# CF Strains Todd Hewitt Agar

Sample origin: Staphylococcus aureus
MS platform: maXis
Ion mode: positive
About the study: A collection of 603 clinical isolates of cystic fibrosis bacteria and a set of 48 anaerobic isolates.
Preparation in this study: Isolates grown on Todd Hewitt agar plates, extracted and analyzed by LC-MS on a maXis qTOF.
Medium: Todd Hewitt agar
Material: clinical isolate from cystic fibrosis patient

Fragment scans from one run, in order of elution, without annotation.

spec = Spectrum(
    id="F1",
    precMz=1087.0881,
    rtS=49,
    mzs=[922.0081, 166.0860, 923.0021, 924.0040, 643.5379, 944.0366, 188.0717, 923.1511, 325.1530, 369.0983],
    intensities=[999, 233, 166, 74, 67, 61, 60, 60, 59, 58]
)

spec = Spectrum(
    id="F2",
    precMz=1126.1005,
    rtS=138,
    mzs=[205.0971, 188.0692, 206.1015, 922.0112, 189.0755, 188.0963, 922.9966, 588.6383, 189.1075, 817.4218],
    intensities=[999, 540, 323, 258, 247, 178, 143, 135, 132, 125]
)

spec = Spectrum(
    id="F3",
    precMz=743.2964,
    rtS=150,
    mzs=[318.1180, 228.0883, 168.0649, 126.0567, 319.1233, 521.1998, 336.1280, 138.0574, 539.2109, 518.2390],
    intensities=[999, 337, 312, 196, 166, 145, 115, 113, 93, 83]
)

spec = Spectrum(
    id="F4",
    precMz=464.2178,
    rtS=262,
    mzs=[407.6767, 408.1791, 86.0978, 358.1316, 464.2197, 414.6743, 251.1550, 408.6765, 245.1270, 291.1966],
    intensities=[999, 677, 211, 194, 189, 171, 149, 139, 128, 123]
)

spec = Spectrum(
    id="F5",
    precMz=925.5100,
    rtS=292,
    mzs=[922.0093, 344.1790, 923.0073, 473.2673, 176.8778, 193.0993, 245.1100, 653.3777, 227.0998, 585.6708],
    intensities=[999, 452, 362, 192, 127, 127, 127, 127, 124, 118]
)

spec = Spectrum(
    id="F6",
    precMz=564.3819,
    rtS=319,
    mzs=[564.3806, 493.8415, 201.1003, 318.1685, 136.0761, 466.3507, 272.9786, 209.1115, 309.1941, 408.9773],
    intensities=[999, 512, 426, 413, 401, 395, 376, 352, 333, 327]
)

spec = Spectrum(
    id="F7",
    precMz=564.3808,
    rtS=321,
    mzs=[564.3815, 112.0428, 423.1940, 449.0213, 176.0645, 129.0614, 229.1524, 507.2958, 281.9590, 194.9935],
    intensities=[999, 378, 367, 351, 346, 308, 308, 302, 297, 286]
)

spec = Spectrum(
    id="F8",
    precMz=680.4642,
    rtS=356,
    mzs=[680.4633, 256.8643, 499.3221, 467.0085, 454.1840, 541.0582, 387.1381, 436.1161, 447.1995, 552.7923],
    intensities=[999, 238, 182, 171, 166, 166, 161, 161, 161, 153]
)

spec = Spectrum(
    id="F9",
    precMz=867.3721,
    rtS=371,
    mzs=[453.1676, 454.1709, 455.1695, 437.1856, 456.1657, 101.0601, 703.1085, 453.2550, 752.9800, 622.8795],
    intensities=[999, 349, 152, 82, 62, 50, 49, 47, 47, 46]
)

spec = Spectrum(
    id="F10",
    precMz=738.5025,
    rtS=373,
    mzs=[738.5055, 437.1813, 325.2357, 366.2817, 119.0923, 164.9994, 370.2351, 476.1733, 592.3438, 430.8018],
    intensities=[999, 329, 241, 232, 197, 194, 191, 182, 182, 178]
)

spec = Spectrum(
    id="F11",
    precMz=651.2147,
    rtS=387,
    mzs=[337.1002, 338.1073, 339.2464, 237.9529, 548.6719, 431.9696, 364.8482, 247.0070, 444.1058, 287.1564],
    intensities=[999, 131, 118, 92, 85, 82, 79, 78, 78, 74]
)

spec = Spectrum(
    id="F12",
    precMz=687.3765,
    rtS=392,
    mzs=[409.1895, 335.1527, 410.1935, 353.1649, 317.1388, 411.1906, 595.3367, 336.1505, 323.1541, 408.1296],
    intensities=[999, 375, 366, 213, 159, 90, 64, 56, 52, 52]
)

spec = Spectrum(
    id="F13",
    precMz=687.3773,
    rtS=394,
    mzs=[409.1895, 335.1508, 410.1960, 353.1613, 336.1516, 413.2691, 411.1891, 317.1398, 685.4303, 354.1583],
    intensities=[999, 214, 207, 125, 69, 69, 63, 63, 50, 45]
)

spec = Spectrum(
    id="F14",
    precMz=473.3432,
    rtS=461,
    mzs=[473.3433, 149.0637, 459.2645, 93.0688, 224.9855, 363.1758, 381.0948, 206.9982, 398.1750, 265.1303],
    intensities=[999, 144, 115, 110, 104, 104, 103, 99, 99, 96]
)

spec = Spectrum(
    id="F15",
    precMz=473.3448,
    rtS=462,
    mzs=[473.3425, 299.1712, 219.0585, 470.7616, 217.0536, 113.0593, 366.8066, 390.8153, 403.9756, 252.0567],
    intensities=[999, 149, 138, 138, 127, 124, 122, 122, 122, 115]
)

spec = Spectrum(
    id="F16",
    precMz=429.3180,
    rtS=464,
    mzs=[429.3178, 343.2168, 229.1105, 149.0057, 327.1028, 157.0812, 173.1333, 120.0749, 129.1069, 242.9348],
    intensities=[999, 74, 73, 70, 70, 65, 64, 63, 62, 62]
)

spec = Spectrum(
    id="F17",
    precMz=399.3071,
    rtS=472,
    mzs=[399.3079, 286.1003, 311.3027, 283.2561, 307.9795, 214.8717, 228.9812, 223.0935, 231.9538, 355.2150],
    intensities=[999, 154, 151, 128, 124, 121, 121, 119, 115, 112]
)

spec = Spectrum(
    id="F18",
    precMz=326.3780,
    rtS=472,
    mzs=[326.3779, 186.2214, 184.0697, 91.1288, 142.0587, 291.1968, 110.1050, 172.0743, 184.2015, 209.1349],
    intensities=[999, 382, 132, 130, 123, 123, 119, 115, 115, 111]
)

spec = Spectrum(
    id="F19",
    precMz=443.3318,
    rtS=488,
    mzs=[443.3330, 283.1416, 163.0387, 324.1677, 357.1995, 197.0808, 235.2072, 386.1875, 357.1469, 90.0539],
    intensities=[999, 143, 130, 128, 123, 116, 116, 116, 107, 101]
)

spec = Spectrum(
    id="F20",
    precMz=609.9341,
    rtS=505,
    mzs=[353.2646, 117.0927, 389.2473, 186.1217, 253.0803, 421.2413, 174.9478, 204.1509, 137.1100, 175.1398],
    intensities=[999, 707, 606, 569, 399, 399, 383, 383, 372, 345]
)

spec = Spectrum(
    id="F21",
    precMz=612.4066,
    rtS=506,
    mzs=[612.3994, 273.1924, 203.1268, 504.3270, 353.2582, 610.4461, 302.1996, 538.2825, 215.1453, 496.8681],
    intensities=[999, 172, 163, 139, 131, 116, 103, 103, 101, 101]
)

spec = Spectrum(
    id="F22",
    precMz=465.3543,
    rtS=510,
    mzs=[465.3518, 353.2249, 195.1269, 380.3039, 327.0199, 368.3428, 213.0076, 241.1253, 153.8909, 283.2658],
    intensities=[999, 248, 132, 123, 110, 110, 108, 106, 103, 103]
)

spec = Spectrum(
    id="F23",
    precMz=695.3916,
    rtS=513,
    mzs=[695.3874, 551.5023, 552.5100, 239.2368, 553.5049, 123.1162, 576.4993, 141.0935, 403.3568, 479.2798],
    intensities=[999, 312, 232, 187, 180, 166, 164, 148, 140, 131]
)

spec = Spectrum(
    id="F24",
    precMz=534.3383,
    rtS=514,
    mzs=[534.3397, 422.2148, 478.2810, 424.2209, 307.2189, 192.1034, 309.8938, 363.2327, 249.1175, 218.1004],
    intensities=[999, 138, 109, 84, 79, 78, 72, 71, 69, 62]
)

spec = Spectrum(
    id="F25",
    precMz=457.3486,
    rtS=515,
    mzs=[457.3484, 282.1960, 251.1076, 389.2449, 395.3834, 363.1607, 299.2056, 114.1102, 284.0222, 295.2301],
    intensities=[999, 84, 69, 58, 57, 56, 55, 54, 54, 53]
)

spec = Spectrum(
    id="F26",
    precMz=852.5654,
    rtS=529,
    mzs=[549.4860, 550.4879, 551.4980, 611.1623, 286.0836, 95.0878, 691.5183, 133.0670, 237.2194, 170.0787],
    intensities=[999, 374, 169, 152, 146, 144, 136, 132, 127, 123]
)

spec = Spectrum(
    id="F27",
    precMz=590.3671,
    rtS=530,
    mzs=[590.3657, 530.3436, 418.2191, 588.3456, 280.1551, 235.1338, 244.1337, 234.1460, 531.3443, 358.1984],
    intensities=[999, 382, 280, 241, 237, 152, 144, 141, 141, 136]
)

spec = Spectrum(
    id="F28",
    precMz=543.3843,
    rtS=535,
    mzs=[543.3879, 540.5330, 227.2035, 371.3514, 87.0442, 262.1801, 225.0723, 301.0516, 191.1733, 242.8601],
    intensities=[999, 173, 169, 169, 164, 164, 149, 149, 147, 144]
)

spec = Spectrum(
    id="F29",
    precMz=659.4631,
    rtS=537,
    mzs=[607.3873, 551.3307, 495.2669, 447.2967, 117.0939, 186.1269, 522.4542, 521.4565, 505.3399, 448.2870],
    intensities=[999, 475, 388, 329, 276, 246, 230, 214, 209, 204]
)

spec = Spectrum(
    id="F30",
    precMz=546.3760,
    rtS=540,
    mzs=[546.3752, 434.2499, 544.3615, 225.0781, 434.2843, 132.1031, 336.1892, 266.1770, 301.1138, 346.8278],
    intensities=[999, 747, 245, 223, 209, 178, 168, 159, 156, 156]
)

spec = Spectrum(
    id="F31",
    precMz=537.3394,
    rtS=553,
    mzs=[537.3397, 236.1265, 535.3219, 193.0513, 213.0742, 425.2121, 211.0613, 272.1471, 408.2773, 476.2992],
    intensities=[999, 366, 356, 292, 290, 225, 196, 196, 194, 184]
)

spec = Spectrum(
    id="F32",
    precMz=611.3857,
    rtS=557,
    mzs=[611.3813, 287.1836, 609.3391, 609.4083, 200.1243, 203.1297, 301.0688, 229.1370, 238.1371, 341.1938],
    intensities=[999, 430, 363, 311, 262, 259, 252, 248, 238, 227]
)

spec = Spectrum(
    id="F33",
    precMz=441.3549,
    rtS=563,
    mzs=[441.3549, 201.0774, 165.1701, 213.2394, 328.1908, 167.0379, 213.1175, 299.1261, 427.0092, 310.3076],
    intensities=[999, 115, 113, 107, 104, 102, 102, 102, 102, 98]
)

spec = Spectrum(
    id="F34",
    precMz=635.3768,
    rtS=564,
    mzs=[635.3707, 632.4089, 211.0963, 209.0805, 633.4150, 251.0896, 575.3542, 207.1009, 576.3725, 572.3766],
    intensities=[999, 448, 446, 380, 264, 256, 218, 216, 202, 194]
)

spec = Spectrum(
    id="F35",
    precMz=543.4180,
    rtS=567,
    mzs=[183.0658, 185.0833, 258.1378, 184.8870, 434.2454, 259.1351, 370.2566, 239.1076, 285.1290, 240.1260],
    intensities=[999, 945, 799, 736, 546, 433, 424, 419, 404, 390]
)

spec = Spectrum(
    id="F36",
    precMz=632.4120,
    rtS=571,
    mzs=[632.4096, 630.3981, 572.3906, 293.1708, 308.1416, 516.3228, 234.1490, 163.0717, 264.1211, 431.0898],
    intensities=[999, 240, 224, 185, 159, 117, 114, 109, 92, 91]
)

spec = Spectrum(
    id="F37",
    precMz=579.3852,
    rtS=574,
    mzs=[579.3868, 577.3702, 465.2422, 537.3011, 467.2616, 576.3846, 155.0991, 89.1170, 353.1163, 175.1425],
    intensities=[999, 856, 228, 193, 187, 163, 159, 154, 148, 145]
)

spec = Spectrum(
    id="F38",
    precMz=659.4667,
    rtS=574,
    mzs=[495.2674, 659.4706, 551.3273, 607.3870, 542.3613, 496.2873, 439.1933, 496.2534, 235.0976, 184.1072],
    intensities=[999, 773, 577, 452, 328, 307, 298, 224, 183, 176]
)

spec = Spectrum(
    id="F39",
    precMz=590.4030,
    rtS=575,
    mzs=[590.4003, 479.2808, 478.2777, 588.5471, 408.2384, 587.5422, 313.2101, 335.2202, 320.1399, 359.2469],
    intensities=[999, 240, 203, 150, 77, 76, 74, 74, 73, 73]
)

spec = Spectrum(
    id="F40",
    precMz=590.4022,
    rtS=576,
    mzs=[590.3985, 177.0868, 478.2761, 310.3116, 309.3284, 479.2930, 265.1758, 249.1553, 237.1474, 366.1558],
    intensities=[999, 225, 192, 142, 121, 111, 108, 101, 88, 84]
)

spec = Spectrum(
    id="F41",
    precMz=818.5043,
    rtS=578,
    mzs=[818.5010, 758.4784, 157.0829, 685.4184, 816.4937, 686.4258, 652.9673, 487.3242, 814.5653, 301.1356],
    intensities=[999, 440, 391, 288, 221, 214, 206, 185, 183, 170]
)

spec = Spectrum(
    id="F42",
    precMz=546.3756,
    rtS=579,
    mzs=[293.1706, 546.3730, 165.0541, 489.3098, 222.1125, 183.0694, 276.1179, 392.2882, 293.1161, 181.0482],
    intensities=[999, 603, 369, 338, 238, 236, 217, 206, 179, 175]
)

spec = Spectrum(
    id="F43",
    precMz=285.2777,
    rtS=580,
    mzs=[175.0608, 186.0560, 188.0683, 146.0586, 187.0591, 202.0841, 109.1056, 161.0495, 176.0656, 67.0835],
    intensities=[999, 598, 324, 235, 224, 177, 131, 131, 127, 120]
)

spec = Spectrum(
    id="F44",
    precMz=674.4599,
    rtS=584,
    mzs=[674.4573, 672.4482, 535.4693, 562.3309, 132.1002, 544.3145, 216.1699, 607.3910, 648.4185, 105.0719],
    intensities=[999, 432, 266, 234, 222, 206, 194, 192, 180, 176]
)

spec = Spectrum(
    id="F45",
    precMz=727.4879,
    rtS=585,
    mzs=[685.4323, 686.4399, 727.4832, 687.4401, 361.2135, 306.1709, 366.1863, 388.2463, 343.2018, 560.3885],
    intensities=[999, 384, 173, 126, 115, 59, 58, 57, 45, 40]
)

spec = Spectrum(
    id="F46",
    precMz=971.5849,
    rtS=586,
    mzs=[971.5869, 259.1658, 938.5983, 766.4308, 677.3749, 694.3582, 939.5914, 734.4337, 966.6261, 637.3299],
    intensities=[999, 282, 244, 144, 127, 117, 113, 102, 93, 91]
)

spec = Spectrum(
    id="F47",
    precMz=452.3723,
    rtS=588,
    mzs=[413.2658, 301.1418, 189.0156, 414.2674, 136.1113, 210.1136, 171.0076, 302.1453, 109.1022, 228.1279],
    intensities=[999, 635, 254, 218, 206, 117, 88, 80, 80, 77]
)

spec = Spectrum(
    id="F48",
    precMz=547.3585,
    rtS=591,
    mzs=[157.0825, 413.2657, 301.1437, 414.2724, 207.0955, 545.3687, 545.4056, 283.7073, 329.3316, 197.1256],
    intensities=[999, 830, 502, 433, 215, 213, 171, 169, 164, 154]
)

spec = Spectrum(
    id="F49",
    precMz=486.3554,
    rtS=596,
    mzs=[486.3522, 374.2312, 371.1671, 262.1017, 375.2351, 483.3506, 77.0375, 131.1155, 121.0657, 124.1406],
    intensities=[999, 344, 159, 157, 154, 154, 136, 129, 125, 119]
)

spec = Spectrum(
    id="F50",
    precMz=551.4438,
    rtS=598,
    mzs=[225.1212, 551.4368, 179.1181, 243.1380, 337.2482, 324.1488, 439.3152, 467.3792, 356.2605, 107.9690],
    intensities=[999, 518, 416, 376, 357, 339, 299, 259, 244, 237]
)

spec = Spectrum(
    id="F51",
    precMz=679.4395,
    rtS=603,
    mzs=[679.4396, 677.4164, 477.3164, 239.0903, 567.3063, 195.0976, 237.0766, 607.3820, 193.0852, 313.1604],
    intensities=[999, 674, 539, 447, 334, 262, 221, 185, 168, 151]
)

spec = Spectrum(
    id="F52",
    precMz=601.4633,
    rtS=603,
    mzs=[601.4628, 421.2603, 193.0415, 373.0160, 260.1499, 531.0795, 541.9509, 492.2883, 255.2514, 133.0852],
    intensities=[999, 69, 67, 51, 48, 47, 47, 46, 45, 44]
)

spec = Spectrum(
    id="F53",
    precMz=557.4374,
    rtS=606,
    mzs=[557.4392, 257.2401, 532.8903, 121.1161, 321.8457, 149.0249, 457.2900, 554.8736, 85.0985, 447.2475],
    intensities=[999, 28, 24, 24, 23, 22, 22, 22, 21, 21]
)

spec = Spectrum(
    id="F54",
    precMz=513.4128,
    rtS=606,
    mzs=[513.4118, 403.3965, 511.4252, 273.7183, 327.0988, 283.1720, 468.2160, 371.3130, 470.5072, 95.0857],
    intensities=[999, 23, 23, 22, 22, 19, 19, 18, 18, 18]
)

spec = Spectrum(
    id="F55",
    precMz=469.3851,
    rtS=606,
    mzs=[469.3864, 355.0705, 466.5313, 467.1965, 311.0828, 467.1240, 80.9472, 329.1730, 419.2038, 129.0749],
    intensities=[999, 91, 87, 73, 67, 64, 62, 62, 57, 55]
)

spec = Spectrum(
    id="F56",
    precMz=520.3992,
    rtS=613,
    mzs=[250.1432, 520.3984, 296.1477, 278.1378, 408.2762, 149.0979, 191.1073, 209.1196, 232.1342, 297.1501],
    intensities=[999, 474, 438, 287, 262, 240, 195, 156, 146, 130]
)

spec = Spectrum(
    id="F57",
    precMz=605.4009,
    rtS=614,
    mzs=[605.4007, 603.4061, 322.1655, 493.2705, 422.2581, 421.2495, 276.1557, 434.2934, 117.0897, 546.4201],
    intensities=[999, 485, 329, 225, 213, 197, 184, 171, 145, 142]
)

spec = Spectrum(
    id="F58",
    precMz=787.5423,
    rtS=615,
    mzs=[787.5407, 549.4926, 785.5323, 727.5330, 728.5091, 307.1460, 124.0943, 784.8676, 427.2483, 87.0424],
    intensities=[999, 385, 366, 292, 238, 228, 222, 222, 212, 209]
)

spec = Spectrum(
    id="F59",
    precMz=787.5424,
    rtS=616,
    mzs=[787.5405, 705.5424, 165.9225, 785.4971, 706.5391, 442.9635, 195.8078, 727.5297, 313.2345, 438.1087],
    intensities=[999, 238, 226, 201, 171, 151, 149, 149, 137, 133]
)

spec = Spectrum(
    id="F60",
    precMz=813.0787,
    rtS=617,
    mzs=[117.0917, 175.1331, 244.1633, 215.1494, 291.2100, 233.1717, 273.1844, 302.7077, 476.3371, 563.3816],
    intensities=[999, 689, 624, 547, 538, 500, 448, 405, 366, 362]
)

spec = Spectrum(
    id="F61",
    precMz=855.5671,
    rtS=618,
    mzs=[855.5665, 792.5760, 421.2528, 417.2294, 852.5630, 76.9518, 572.3892, 489.7412, 735.4726, 415.2248],
    intensities=[999, 175, 165, 150, 146, 144, 138, 136, 129, 127]
)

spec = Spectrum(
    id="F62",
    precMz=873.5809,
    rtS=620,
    mzs=[873.5795, 871.5530, 869.5909, 791.5547, 813.5583, 313.2067, 87.0481, 428.7623, 814.5485, 570.9766],
    intensities=[999, 272, 217, 190, 188, 184, 172, 163, 161, 154]
)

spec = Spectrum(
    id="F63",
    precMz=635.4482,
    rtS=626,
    mzs=[635.4490, 633.4323, 521.3076, 523.3275, 522.3035, 505.3092, 411.1928, 267.1673, 467.2045, 632.4553],
    intensities=[999, 555, 387, 232, 182, 141, 131, 106, 102, 102]
)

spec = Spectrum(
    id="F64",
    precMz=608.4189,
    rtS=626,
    mzs=[608.4199, 495.2917, 493.2777, 606.4044, 605.4368, 605.3965, 223.0621, 383.1686, 221.0431, 225.0777],
    intensities=[999, 496, 401, 378, 313, 233, 232, 211, 207, 206]
)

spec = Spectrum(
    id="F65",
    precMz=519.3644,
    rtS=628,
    mzs=[519.3630, 407.2403, 517.3634, 363.1686, 278.1354, 408.2459, 517.2992, 419.2332, 295.1205, 461.3583],
    intensities=[999, 374, 122, 88, 72, 68, 65, 63, 57, 56]
)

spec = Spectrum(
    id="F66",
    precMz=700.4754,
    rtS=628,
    mzs=[700.4758, 588.3431, 698.4459, 697.5018, 640.4561, 320.1519, 226.2663, 698.9717, 163.1123, 417.2357],
    intensities=[999, 282, 238, 211, 193, 147, 145, 139, 137, 131]
)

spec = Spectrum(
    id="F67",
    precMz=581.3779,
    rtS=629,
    mzs=[581.3822, 469.2572, 262.1090, 264.1214, 578.4268, 539.3334, 497.2840, 190.1273, 282.2799, 416.3590],
    intensities=[999, 232, 200, 196, 192, 153, 148, 129, 125, 123]
)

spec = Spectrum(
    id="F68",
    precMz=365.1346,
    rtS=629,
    mzs=[284.2921, 166.1604, 167.1433, 135.1223, 304.1115, 161.0143, 183.1829, 215.0255, 136.1201, 319.2756],
    intensities=[999, 954, 910, 865, 865, 850, 805, 790, 760, 611]
)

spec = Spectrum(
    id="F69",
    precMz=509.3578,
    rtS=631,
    mzs=[509.3579, 397.2314, 507.3847, 277.9873, 283.2555, 164.8792, 451.2142, 443.3104, 240.9770, 469.3607],
    intensities=[999, 447, 171, 130, 128, 116, 114, 112, 110, 106]
)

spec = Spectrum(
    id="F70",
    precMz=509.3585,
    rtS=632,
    mzs=[509.3564, 397.2328, 398.2437, 162.1387, 507.3337, 507.5051, 177.0494, 375.2106, 177.1049, 184.8956],
    intensities=[999, 111, 104, 102, 98, 80, 76, 76, 75, 74]
)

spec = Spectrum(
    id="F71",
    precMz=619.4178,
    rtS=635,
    mzs=[619.4186, 617.4670, 507.2921, 426.3089, 447.7082, 89.0626, 181.0772, 573.3412, 617.4249, 354.9531],
    intensities=[999, 253, 151, 111, 98, 97, 92, 92, 90, 88]
)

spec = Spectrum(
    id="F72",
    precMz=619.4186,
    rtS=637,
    mzs=[619.4169, 616.4743, 507.2897, 616.5804, 616.5300, 263.1273, 444.1147, 310.9937, 617.4569, 457.2647],
    intensities=[999, 199, 177, 158, 134, 132, 130, 124, 122, 120]
)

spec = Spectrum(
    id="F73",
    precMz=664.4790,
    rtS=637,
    mzs=[523.4711, 661.4796, 664.4825, 662.4734, 524.4821, 496.3243, 117.0916, 132.1031, 551.3238, 215.1437],
    intensities=[999, 552, 544, 324, 270, 193, 185, 179, 174, 171]
)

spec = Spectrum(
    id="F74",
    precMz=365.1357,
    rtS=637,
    mzs=[221.1319, 249.8712, 193.1657, 184.8873, 240.2679, 349.3082, 94.0322, 308.1606, 285.7605, 321.1721],
    intensities=[999, 984, 927, 811, 782, 782, 709, 680, 637, 637]
)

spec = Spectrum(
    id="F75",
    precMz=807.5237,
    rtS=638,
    mzs=[807.5234, 805.5076, 804.5508, 747.4928, 387.2325, 735.4730, 197.0815, 118.1009, 337.0432, 367.2263],
    intensities=[999, 283, 158, 124, 116, 116, 112, 103, 101, 98]
)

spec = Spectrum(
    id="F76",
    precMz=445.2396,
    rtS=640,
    mzs=[445.2404, 443.3230, 443.3069, 399.2415, 341.1920, 399.1880, 227.1260, 443.3765, 425.0082, 176.0701],
    intensities=[999, 188, 170, 152, 139, 139, 134, 132, 128, 125]
)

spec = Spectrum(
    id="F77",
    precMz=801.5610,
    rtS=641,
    mzs=[801.5560, 734.4654, 741.5291, 237.1045, 742.5610, 297.0878, 417.3703, 461.1455, 313.2203, 323.1131],
    intensities=[999, 250, 186, 153, 151, 138, 138, 138, 136, 136]
)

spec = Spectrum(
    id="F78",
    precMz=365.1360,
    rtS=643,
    mzs=[183.1848, 155.1389, 109.0998, 107.0806, 128.1440, 90.9771, 203.2149, 192.2415, 85.0711, 285.3006],
    intensities=[999, 837, 709, 685, 639, 616, 593, 511, 500, 500]
)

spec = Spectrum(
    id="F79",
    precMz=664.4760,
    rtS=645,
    mzs=[664.4758, 552.3455, 661.4576, 553.3598, 380.2063, 662.4779, 523.4668, 278.1427, 508.3593, 492.3352],
    intensities=[999, 540, 276, 174, 165, 154, 144, 132, 126, 122]
)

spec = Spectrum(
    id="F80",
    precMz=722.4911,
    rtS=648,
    mzs=[722.4949, 719.4683, 577.5121, 720.4855, 267.0854, 285.0910, 719.5472, 610.3650, 685.4362, 296.9958],
    intensities=[999, 814, 684, 508, 406, 355, 318, 264, 250, 224]
)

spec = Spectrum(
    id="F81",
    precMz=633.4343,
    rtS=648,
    mzs=[633.4316, 631.4127, 522.3100, 273.2192, 133.0854, 177.0924, 290.1361, 130.1593, 467.2281, 235.1621],
    intensities=[999, 269, 185, 154, 152, 150, 148, 142, 134, 125]
)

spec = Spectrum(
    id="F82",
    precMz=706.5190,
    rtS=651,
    mzs=[706.5253, 594.3961, 704.4894, 703.5069, 418.2478, 702.5051, 483.2822, 635.4525, 270.0961, 370.1548],
    intensities=[999, 199, 159, 153, 132, 126, 113, 112, 101, 99]
)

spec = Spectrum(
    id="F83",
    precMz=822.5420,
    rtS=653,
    mzs=[822.5410, 820.5367, 819.5294, 760.4883, 761.5129, 735.4947, 818.5778, 395.2360, 477.3206, 323.1096],
    intensities=[999, 456, 407, 323, 323, 284, 271, 269, 223, 202]
)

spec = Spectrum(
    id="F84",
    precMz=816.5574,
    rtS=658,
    mzs=[816.5580, 814.5368, 281.0979, 288.1980, 293.1763, 760.4727, 261.2052, 366.2019, 391.2793, 477.3093],
    intensities=[999, 247, 142, 110, 108, 104, 100, 90, 88, 86]
)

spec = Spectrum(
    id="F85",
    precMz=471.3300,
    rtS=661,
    mzs=[471.3295, 357.1435, 469.4397, 204.0800, 86.1009, 135.1178, 116.0658, 176.0667, 427.2934, 117.9258],
    intensities=[999, 176, 162, 146, 140, 140, 137, 135, 133, 130]
)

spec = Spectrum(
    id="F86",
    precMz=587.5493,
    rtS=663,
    mzs=[587.5505, 162.9990, 105.0683, 233.1793, 107.0891, 110.0991, 111.1236, 133.0834, 584.3875, 335.2581],
    intensities=[999, 108, 99, 99, 98, 98, 98, 98, 98, 96]
)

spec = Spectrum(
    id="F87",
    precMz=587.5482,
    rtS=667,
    mzs=[587.5464, 186.1328, 541.5011, 312.2847, 416.2779, 273.1920, 463.3502, 557.6064, 545.3409, 583.8812],
    intensities=[999, 123, 104, 100, 96, 94, 91, 91, 90, 90]
)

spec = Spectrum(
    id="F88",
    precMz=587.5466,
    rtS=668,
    mzs=[587.5491, 409.2794, 199.1321, 405.9642, 585.3987, 585.4778, 584.3917, 175.1321, 249.1428, 233.1784],
    intensities=[999, 136, 129, 129, 129, 122, 117, 109, 103, 102]
)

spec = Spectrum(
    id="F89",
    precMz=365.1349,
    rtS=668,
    mzs=[365.1374, 162.0455, 363.3141, 324.3221, 205.1179, 312.3239, 308.1049, 183.1883, 162.0632, 157.0811],
    intensities=[999, 603, 524, 504, 475, 475, 465, 455, 415, 376]
)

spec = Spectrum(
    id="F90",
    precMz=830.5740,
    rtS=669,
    mzs=[830.5743, 828.5529, 334.1656, 352.1746, 770.5552, 768.5250, 295.1179, 760.4812, 826.6079, 761.5037],
    intensities=[999, 187, 88, 77, 76, 55, 49, 43, 40, 39]
)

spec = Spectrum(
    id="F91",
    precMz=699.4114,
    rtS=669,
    mzs=[699.4152, 133.0850, 176.0617, 175.1318, 697.5149, 95.0856, 328.6933, 408.4909, 686.4969, 243.1574],
    intensities=[999, 125, 125, 123, 121, 116, 114, 113, 109, 108]
)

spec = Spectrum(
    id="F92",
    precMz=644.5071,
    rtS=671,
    mzs=[213.0747, 193.0483, 535.3267, 214.0799, 536.3168, 211.0572, 591.3798, 229.0704, 532.3512, 642.9137],
    intensities=[999, 505, 289, 278, 211, 204, 200, 198, 151, 138]
)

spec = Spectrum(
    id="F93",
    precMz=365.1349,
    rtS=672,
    mzs=[183.1860, 156.9915, 363.3618, 210.1220, 317.1839, 138.0592, 162.0534, 184.1721, 349.3240, 283.2425],
    intensities=[999, 695, 673, 630, 576, 521, 521, 521, 510, 489]
)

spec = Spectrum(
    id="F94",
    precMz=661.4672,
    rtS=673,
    mzs=[661.4680, 477.3169, 478.3162, 489.3146, 549.3457, 600.9542, 659.5212, 477.4113, 178.0992, 109.1020],
    intensities=[999, 267, 221, 219, 214, 176, 171, 162, 157, 153]
)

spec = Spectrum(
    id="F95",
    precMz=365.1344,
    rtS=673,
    mzs=[183.1835, 184.8907, 150.9950, 312.3175, 252.1457, 297.2050, 149.1296, 349.3246, 239.1328, 303.1116],
    intensities=[999, 733, 659, 606, 489, 478, 468, 457, 425, 414]
)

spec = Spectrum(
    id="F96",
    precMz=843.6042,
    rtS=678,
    mzs=[843.6026, 186.1178, 200.1204, 203.1271, 764.6479, 316.2069, 87.0447, 198.9747, 556.4147, 697.3311],
    intensities=[999, 225, 220, 211, 209, 206, 186, 186, 184, 184]
)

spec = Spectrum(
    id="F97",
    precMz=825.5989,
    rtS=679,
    mzs=[825.5961, 334.1602, 477.3243, 823.5286, 389.2061, 350.1635, 768.5312, 317.2287, 352.1731, 822.5773],
    intensities=[999, 384, 203, 165, 163, 144, 134, 132, 123, 111]
)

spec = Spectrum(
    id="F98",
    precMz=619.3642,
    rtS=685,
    mzs=[619.3593, 573.3480, 451.2552, 287.0615, 389.2202, 617.4503, 175.1314, 617.5238, 559.5033, 176.0745],
    intensities=[999, 243, 225, 199, 193, 185, 182, 176, 167, 165]
)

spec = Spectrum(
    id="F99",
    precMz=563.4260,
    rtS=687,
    mzs=[563.4286, 561.3284, 310.3086, 158.9663, 339.1715, 560.5297, 282.2798, 515.3243, 281.2927, 451.2960],
    intensities=[999, 438, 409, 385, 255, 252, 247, 247, 243, 193]
)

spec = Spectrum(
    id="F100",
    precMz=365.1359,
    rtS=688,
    mzs=[184.8902, 183.2154, 363.1494, 251.1202, 350.3239, 363.3464, 149.1317, 210.1017, 90.9788, 324.3184],
    intensities=[999, 590, 590, 563, 554, 536, 509, 436, 418, 418]
)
